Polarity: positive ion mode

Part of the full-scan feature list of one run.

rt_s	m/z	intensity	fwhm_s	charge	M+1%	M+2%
452	323.084	4.7e1	4	-	-	-
452	111.986	2.6e1	6	-	-	-
452	112.961	1.5e1	7	-	-	-
454	613.297	5.4e1	3	-	-	-
454	615.303	1.6e1	4	-	-	-
455	489.352	4.6e1	2	-	-	-
455	167.144	3.5e1	6	-	-	-
455	426.173	3.4e1	6	-	-	-
455	121.102	1.6e1	7	-	-	-
455	377.311	1.4e1	6	-	-	-
455	196.141	6.4e1	6	-	-	-
455	367.154	3.3e1	6	-	-	-
455	383.187	1.5e1	4	-	-	-
455	169.979	1.3e1	4	-	-	-
456	1097.549	5.8e1	4	1	92	-
456	625.469	4.1e1	6	1	42	-
456	596.303	3.9e1	2	-	-	-
456	607.452	3.7e1	3	-	-	-
456	1045.641	3.5e1	5	-	-	-
456	151.114	3.3e1	4	-	-	-
456	259.208	3.2e1	5	-	-	-
456	313.239	2.8e1	4	-	-	-
456	490.366	2.1e1	4	-	-	-
456	1102.545	1.7e1	6	-	-	-
456	157.999	1.6e1	3	-	-	-
456	667.212	1.5e1	3	-	-	-
456	712.397	6.5e1	4	1	72	-
456	362.289	6.0e1	7	-	-	-
456	389.163	3.8e1	5	-	-	-
456	699.428	2.9e1	4	-	-	-
456	710.403	2.4e1	6	-	-	-
456	711.407	1.9e1	3	-	-	-
456	251.072	1.7e1	4	-	-	-
456	770.313	1.3e1	6	-	-	-
456	111.081	1.3e1	5	-	-	-
456	241.198	1.3e1	4	-	-	-
456	1110.533	1.1e1	4	-	-	-
457	721.398	4.0e1	4	1	51	-
457	612.297	3.6e1	5	-	-	-
457	171.101	2.4e1	6	-	-	-
457	301.252	2.2e1	4	-	-	-
457	687.444	1.5e1	3	-	-	-
457	117.071	1.1e1	3	-	-	-
457	683.465	6.4e1	5	-	-	-
457	376.304	4.5e1	3	-	-	-
457	125.096	1.6e1	4	-	-	-
458	369.202	4.8e1	7	-	-	-
458	308.087	2.6e1	6	-	-	-
458	297.229	2.4e1	3	-	-	-
458	163.107	1.0e1	3	-	-	-
459	111.017	5.4e1	3	-	-	-
461	600.296	2.6e1	4	-	-	-
461	139.987	1.2e1	7	-	-	-
461	534.140	1.1e1	3	-	-	-
462	123.080	2.0e1	6	-	-	-
462	139.992	1.6e1	6	-	-	-
462	268.083	3.9e1	5	-	-	-
462	310.097	2.8e1	7	-	-	-
462	107.089	2.2e1	3	-	-	-
462	109.102	2.0e1	6	-	-	-
462	149.136	1.7e1	4	-	-	-
462	762.304	1.7e1	3	-	-	-
462	137.091	1.1e1	5	-	-	-
463	273.085	6.2e1	6	-	-	-
463	133.102	6.0e1	6	-	-	-
463	480.233	5.4e1	5	-	-	-
463	454.280	4.7e1	4	-	-	-
463	277.088	2.0e1	5	-	-	-
463	750.307	5.9e1	4	1	39	-
463	135.118	4.6e1	8	-	-	-
463	237.145	4.3e1	6	-	-	-
463	121.100	3.8e1	6	-	-	-
463	536.154	3.2e1	4	-	-	-
464	119.088	6.0e1	3	-	-	-
464	105.072	3.2e1	3	-	-	-
464	467.269	2.0e1	4	-	-	-
464	137.095	1.6e1	5	-	-	-
466	158.004	2.9e1	7	-	-	-
466	130.007	1.9e1	11	-	-	-
467	141.961	5.0e1	14	-	-	-
469	115.965	2.1e1	6	-	-	-
469	100.509	1.8e1	9	-	-	-
470	112.960	1.6e1	4	-	-	-
470	159.968	1.4e1	10	-	-	-
470	143.962	1.2e1	5	-	-	-
470	182.978	1.9e1	6	-	-	-
472	241.884	1.7e1	10	-	-	-
473	186.955	5.0e1	5	-	-	-
473	154.989	1.6e1	4	-	-	-
474	112.016	3.4e1	21	-	-	-
474	100.505	1.4e1	7	-	-	-
476	602.355	5.3e1	4	-	-	-
476	621.229	1.2e1	4	-	-	-
476	682.268	2.8e1	5	1	36	-
476	641.241	2.8e1	7	-	-	-
477	602.346	4.9e1	3	-	-	-
477	679.263	3.1e1	4	-	-	-
477	169.977	2.4e1	13	-	-	-
477	608.299	2.8e1	5	-	-	-
477	115.966	2.0e1	12	-	-	-
